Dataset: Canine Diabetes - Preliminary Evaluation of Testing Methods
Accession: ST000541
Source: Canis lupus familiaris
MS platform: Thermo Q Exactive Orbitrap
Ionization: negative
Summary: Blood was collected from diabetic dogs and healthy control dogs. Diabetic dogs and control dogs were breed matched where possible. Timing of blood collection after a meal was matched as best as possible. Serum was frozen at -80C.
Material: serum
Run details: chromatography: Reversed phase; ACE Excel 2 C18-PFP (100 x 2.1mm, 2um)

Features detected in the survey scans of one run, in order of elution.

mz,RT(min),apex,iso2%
306.998,1.21,1.9e5,-
115.021,1.21,1.6e5,-
330.996,1.21,1.4e5,-
224.999,1.21,1.1e5,-
93.008,1.21,9.0e4,-
114.024,1.21,3.9e4,-
246.005,1.21,3.7e4,-
150.999,1.21,3.2e4,-
216.966,1.21,2.9e4,-
71.013,1.22,4.2e5,-
203.104,1.22,2.6e5,-
243.059,1.22,2.5e5,-
253.094,1.22,2.3e5,-
232.939,1.22,2.1e5,-
125.001,1.22,1.9e5,-
244.991,1.22,1.9e5,-
173.093,1.22,1.7e5,-
115.004,1.22,1.4e5,-
278.980,1.22,1.4e5,-
167.023,1.22,1.4e5,-
221.012,1.22,1.3e5,-
267.072,1.22,9.6e4,-
313.004,1.22,4.3e4,-
258.059,1.22,3.6e4,-
368.120,1.24,3.3e5,-
188.093,1.24,3.1e5,-
100.988,1.24,2.0e5,-
306.961,1.24,1.9e5,-
217.083,1.24,1.7e5,-
163.061,1.24,1.4e5,-
220.976,1.24,1.1e5,-
145.014,1.25,4.1e5,-
192.033,1.25,2.3e5,-
210.088,1.25,1.5e5,-
210.950,1.25,4.0e4,-
91.029,1.26,1.4e5,-
286.970,1.26,5.1e4,-
219.986,1.26,3.2e4,-
137.023,1.26,2.9e4,-
290.032,1.26,2.8e4,-
